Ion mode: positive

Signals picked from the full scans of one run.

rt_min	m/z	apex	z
13.81	487.351	2.1e1	-
13.83	284.909	2.3e1	-
13.83	157.082	2.1e1	-
13.84	182.961	5.1e1	-
13.84	429.314	3.8e1	-
13.84	337.266	3.1e1	-
13.84	100.008	2.1e1	-
13.85	399.303	2.8e1	1
13.85	450.387	1.6e1	-
13.85	297.240	1.5e1	-
13.85	751.500	1.4e1	-
13.88	110.016	2.4e1	-
13.89	341.257	2.0e1	-
13.89	113.963	2.0e1	-
13.89	158.956	2.4e1	-
13.90	143.958	6.5e1	-
13.90	101.066	1.8e1	-
13.91	241.884	3.4e1	-
13.91	417.233	3.0e1	-
13.91	385.283	2.7e1	-
13.92	184.982	7.2e1	-
13.92	141.982	4.1e1	-
13.92	663.444	1.3e1	-
13.93	140.992	4.3e1	-
13.96	399.300	1.8e1	-
13.98	182.961	4.8e1	-
13.98	110.017	2.1e1	-
13.99	113.959	2.0e1	-
14.00	223.984	3.3e1	-
14.00	491.149	1.5e1	-
14.00	636.639	1.4e1	-
14.01	186.980	3.9e1	-
14.01	538.518	1.4e1	-
14.02	158.958	1.9e1	-
14.02	457.215	1.8e1	-
14.03	144.982	1.6e1	-
14.04	113.963	1.6e1	-
14.04	578.557	1.5e1	-
14.04	311.247	1.5e1	-
14.05	337.272	2.9e1	-
14.05	417.233	1.9e1	-
14.05	100.960	1.4e1	-
14.05	355.277	4.3e1	-
14.05	223.987	3.8e1	-
14.05	165.986	1.7e1	-
14.06	140.992	4.2e1	-
14.06	452.409	1.5e1	-
14.06	566.545	1.4e1	-
14.07	243.881	5.0e1	-
14.07	101.071	3.4e1	-
14.07	100.010	2.1e1	-
14.08	184.979	6.8e1	-
14.08	485.108	2.7e1	-
14.09	101.008	1.6e1	-
14.11	157.083	2.7e1	-
14.11	115.962	2.3e1	-
14.11	352.318	3.5e1	-
14.11	570.449	1.6e1	-
14.11	540.533	1.5e1	-
14.11	487.345	1.5e1	-
14.12	186.979	3.6e1	-
14.12	113.015	3.1e1	-
14.12	115.964	2.0e1	-
14.12	552.530	1.4e1	-
14.13	374.298	4.6e1	-
14.13	142.989	2.5e1	-
14.13	138.976	1.6e1	-
14.13	137.963	1.3e1	-
14.14	333.141	2.0e1	-
14.14	466.419	1.9e1	-
14.15	443.321	2.1e1	-
14.15	457.214	1.6e1	-
14.15	138.970	1.5e1	-
14.16	504.446	1.4e1	-
14.16	580.562	1.9e1	-
14.16	541.190	1.5e1	-
14.17	101.073	2.4e1	-
14.17	113.958	1.6e1	-
14.17	158.961	1.5e1	-
14.17	604.560	1.4e1	-
14.18	449.358	1.8e1	-
14.18	464.421	1.5e1	-
14.19	352.311	2.7e1	-
14.19	399.296	2.1e1	-
14.19	145.956	2.0e1	-
14.21	284.901	1.5e1	-
14.21	574.530	1.4e1	-
14.21	576.523	1.4e1	-
14.22	113.012	3.4e1	-
14.22	634.624	1.4e1	-
14.22	711.448	4.1e1	-
14.22	186.977	2.9e1	-
14.22	157.081	2.6e1	-
14.22	575.402	1.5e1	-
14.23	549.418	3.0e1	-
14.24	531.389	8.0e1	-
14.24	490.431	1.6e1	-
14.25	182.959	5.0e1	-
14.25	542.183	1.8e1	-
14.26	550.413	1.8e1	-
14.26	663.457	1.7e1	-
14.26	533.396	1.6e1	-
14.26	620.602	1.5e1	-
14.27	734.448	5.3e1	-
14.27	539.186	7.7e1	-
14.27	480.445	1.5e1	-
14.28	113.015	3.2e1	-
14.28	599.395	2.3e1	-
14.28	245.878	1.8e1	-
14.28	552.560	1.3e1	-
14.29	271.087	3.2e1	-
14.29	457.230	1.4e1	-
14.30	101.069	2.5e1	-
14.30	606.584	1.9e1	-
14.30	144.980	1.8e1	-
14.30	449.361	1.5e1	-
14.31	143.956	5.8e1	-
14.31	527.220	3.1e1	-
14.31	617.415	2.7e1	-
14.31	578.188	2.4e1	-
14.31	616.403	1.9e1	-
14.31	634.413	1.7e1	-
14.31	433.229	1.5e1	-
14.32	290.601	2.4e1	-
14.32	537.170	2.0e1	-
14.33	483.261	3.7e1	-
14.33	158.956	1.7e1	-
14.33	522.488	1.7e1	-
14.33	618.591	1.5e1	-
14.33	540.172	3.3e1	-
14.33	468.443	2.2e1	-
14.33	450.385	1.5e1	-
14.33	110.016	1.3e1	-
14.34	466.256	7.9e1	-
14.34	524.506	2.1e1	-
14.34	602.549	1.6e1	-
14.35	243.882	4.8e1	-
14.35	620.589	1.7e1	-
14.35	101.506	1.5e1	-
14.36	541.179	4.6e1	-
14.36	245.874	1.7e1	-
14.37	443.317	3.4e1	-
14.37	482.460	2.0e1	-
14.38	270.090	6.5e1	-
14.39	639.110	2.4e1	-
14.39	566.554	2.4e1	-
14.39	508.485	2.2e1	-
14.39	536.502	1.8e1	-
14.40	355.276	4.3e1	-
14.40	443.328	3.3e1	-
14.40	113.013	3.2e1	-
14.40	312.261	2.2e1	-
14.40	987.506	1.9e1	-
14.40	510.487	1.7e1	-
14.40	158.963	1.5e1	-
14.41	506.248	6.9e1	-
14.41	270.091	6.6e1	-
14.41	483.269	3.4e1	-
14.41	592.569	2.1e1	-
14.41	562.517	1.7e1	-
14.41	526.417	1.4e1	-
14.42	399.300	3.1e1	-
14.42	302.968	2.0e1	-
14.42	490.436	1.9e1	-
14.43	685.113	1.4e1	-
14.44	540.175	3.3e1	-
14.44	112.514	3.1e1	-
14.44	480.451	2.1e1	-
14.45	186.977	3.5e1	-
14.45	482.453	2.5e1	-
14.45	291.601	1.7e1	-
14.46	634.621	1.8e1	1
14.47	496.473	2.2e1	-
14.47	596.599	1.8e1	-
14.48	243.881	4.1e1	-
14.48	508.255	2.1e1	-
14.48	468.438	1.9e1	-
14.48	138.980	1.7e1	-
14.49	494.461	2.4e1	-
14.49	522.482	1.7e1	-
14.50	141.981	3.1e1	-
14.50	552.536	2.9e1	-
14.50	101.068	2.4e1	-
14.50	538.196	1.6e1	-
14.51	456.441	1.4e1	-
14.52	245.879	2.3e1	-
14.52	544.462	1.6e1	-
14.53	480.441	3.5e1	-
14.53	110.015	1.7e1	-
14.54	157.079	3.3e1	-
14.54	142.988	1.8e1	-
14.55	540.184	3.4e1	-
14.55	313.902	1.6e1	-
14.55	448.244	6.8e1	-
14.55	182.959	5.9e1	1
14.55	449.258	3.8e1	-
14.56	184.982	7.1e1	-
14.56	467.261	6.7e1	-
14.56	596.614	1.7e1	-
14.57	576.542	3.1e1	-
14.57	566.546	2.6e1	-
14.58	506.252	6.5e1	-
14.58	271.091	2.8e1	-
14.58	284.908	1.8e1	-
14.59	508.472	3.1e1	-
14.59	145.954	2.5e1	-
14.59	529.251	2.4e1	-
14.59	588.533	2.0e1	-
14.60	270.090	4.5e1	-
14.60	506.460	2.7e1	-
14.60	468.449	2.5e1	-
14.60	602.547	2.4e1	-
14.60	527.228	3.3e1	-
14.60	518.461	2.6e1	-
14.60	100.009	2.3e1	-
14.61	467.270	6.6e1	-
14.61	241.879	1.4e1	-
14.61	158.964	1.4e1	-
14.62	302.973	4.3e1	-
14.62	101.066	2.3e1	-
14.62	478.427	2.1e1	-
14.62	593.570	1.5e1	-
14.63	541.190	7.7e1	-
14.63	543.187	3.1e1	-
14.63	271.088	2.4e1	-
14.63	609.177	1.8e1	-
14.63	481.435	1.7e1	-
14.64	449.252	4.4e1	-
14.64	540.191	3.0e1	-
14.64	546.487	2.6e1	-
14.64	510.485	2.1e1	-
14.64	565.551	2.0e1	-
14.64	582.217	1.6e1	-
14.64	321.186	1.4e1	-
14.65	223.985	3.3e1	-
14.65	492.442	2.7e1	-
14.65	648.619	1.9e1	-
14.65	138.972	1.7e1	-
14.65	243.885	4.6e1	-
14.65	538.524	2.5e1	-
14.65	554.558	2.3e1	-
14.66	562.520	2.3e1	-
14.66	470.450	1.6e1	-
14.67	654.321	7.0e1	1
14.67	543.197	3.3e1	-
14.67	101.070	2.6e1	-
14.67	576.527	2.4e1	-
14.67	504.443	2.3e1	-
14.67	157.082	2.2e1	-
14.67	602.549	1.9e1	-
14.67	567.569	1.8e1	-
14.67	623.623	1.4e1	-
14.68	564.539	3.2e1	-
14.68	636.285	2.9e1	-
14.68	468.438	2.8e1	-
14.68	257.257	2.5e1	-
14.68	661.292	2.4e1	-
14.68	355.272	1.9e1	-
14.68	605.563	1.4e1	-
14.69	314.275	5.9e1	-
14.69	141.982	4.6e1	-
14.69	508.477	3.8e1	-
14.69	506.460	3.1e1	-
14.69	560.494	2.6e1	-
14.69	144.980	1.8e1	-
14.69	165.988	1.7e1	-
14.70	449.262	4.3e1	-
14.70	592.575	3.2e1	-
14.70	480.449	3.0e1	-
14.70	646.616	1.6e1	-
14.71	485.280	4.5e1	-
14.71	466.435	2.8e1	-
14.71	510.495	2.6e1	-
14.72	522.498	3.1e1	-
14.73	529.237	3.6e1	-
14.73	538.513	2.8e1	-
14.73	141.951	1.5e1	-
14.74	539.178	4.9e1	-
14.74	536.512	3.0e1	-
14.74	574.525	2.7e1	-
14.74	454.427	2.2e1	-
14.74	648.620	1.7e1	-
14.74	578.175	1.4e1	-
14.75	550.516	3.4e1	-
14.75	604.552	2.4e1	-
14.75	486.288	1.7e1	-
14.75	589.424	1.5e1	-
14.75	531.464	1.4e1	-
14.76	543.193	3.7e1	-
14.76	608.596	3.6e1	-
14.76	590.546	3.0e1	-
14.76	632.596	2.2e1	-
14.76	580.182	2.0e1	-
14.76	685.111	1.4e1	-
14.76	578.557	3.7e1	-
14.76	468.441	3.2e1	-
14.76	492.452	2.8e1	-
14.76	512.504	2.5e1	-
14.76	641.113	1.6e1	-
14.76	619.591	1.6e1	-
14.76	687.114	1.5e1	-
14.77	314.269	5.2e1	-
14.77	494.460	3.6e1	-
14.77	530.463	2.0e1	-
14.77	470.458	1.8e1	-
14.78	243.881	5.7e1	-
14.78	520.482	3.6e1	-
14.78	560.504	2.8e1	-
14.78	562.536	2.5e1	-
14.78	579.543	1.7e1	-
14.79	622.611	3.0e1	-
14.79	532.466	2.6e1	-
14.79	525.511	1.7e1	-
14.79	101.008	1.6e1	-
14.79	672.623	1.5e1	-
14.79	656.584	1.4e1	-
14.80	467.271	4.9e1	-
14.80	524.506	2.8e1	-
14.80	630.587	1.8e1	-
14.80	607.588	1.7e1	-
14.81	563.535	2.0e1	-
14.81	663.649	1.4e1	-
14.82	508.264	5.7e1	-
14.82	304.961	2.0e1	-
14.82	507.462	1.6e1	-
14.82	592.567	4.8e1	-
14.82	508.484	3.9e1	-
14.82	538.527	3.1e1	-
14.82	145.951	2.7e1	-
14.82	481.444	2.2e1	-
14.83	566.557	4.1e1	-
14.83	492.443	3.0e1	-
14.83	543.199	2.4e1	-
14.84	101.067	3.5e1	-
14.84	186.979	3.1e1	-
14.84	144.979	2.4e1	-
14.84	591.572	1.6e1	-
14.85	140.994	5.2e1	-
14.85	552.536	4.1e1	-
14.85	490.432	2.4e1	-
14.85	452.409	2.2e1	-
14.85	478.436	2.2e1	-
14.85	484.473	2.1e1	-
14.85	352.172	1.6e1	-
14.86	623.616	1.8e1	-
14.87	578.554	4.5e1	-
14.87	607.580	2.4e1	-
14.87	644.602	2.2e1	-
14.87	158.960	1.5e1	-
14.87	457.228	1.3e1	-
14.87	618.589	2.7e1	-
14.87	143.064	1.9e1	-
14.88	541.189	6.1e1	-
14.88	508.477	5.0e1	-
14.88	302.970	3.5e1	-
14.88	623.628	2.0e1	-
14.88	561.522	1.6e1	-
14.89	140.991	6.7e1	-
14.89	624.634	2.7e1	-
14.89	602.548	2.7e1	-
14.89	596.601	2.6e1	-
14.89	245.874	2.6e1	-
14.89	558.489	2.4e1	-
14.89	600.541	2.3e1	-
14.89	241.878	2.2e1	-
14.89	607.606	1.6e1	-
14.90	546.490	4.2e1	-
14.90	634.618	3.2e1	-
14.90	630.579	2.6e1	-
14.90	570.469	1.6e1	-
14.90	442.428	1.6e1	-
14.91	182.961	4.7e1	-
14.91	632.605	3.1e1	-
14.91	509.476	2.5e1	-
14.91	603.561	2.3e1	-
14.92	243.884	7.0e1	-
14.92	560.514	3.2e1	-
14.92	648.640	3.1e1	-
14.92	595.596	2.4e1	-
14.92	542.561	1.7e1	-
14.93	620.598	3.5e1	-
14.93	518.457	3.2e1	-
14.93	525.514	2.1e1	-
14.93	660.622	2.0e1	-
14.93	520.476	4.9e1	-
14.93	540.538	3.8e1	-
14.93	588.542	2.8e1	-
14.93	470.457	2.1e1	-
14.93	490.428	2.1e1	-
14.93	666.629	1.4e1	-
14.94	508.485	5.4e1	-
14.94	510.492	4.9e1	-
14.94	618.581	3.6e1	-
14.94	314.275	3.3e1	-
14.94	512.511	3.0e1	-
14.94	497.481	2.5e1	-
14.94	567.558	2.3e1	-
14.94	542.183	1.8e1	-
14.95	592.563	4.5e1	-
14.95	506.465	4.4e1	-
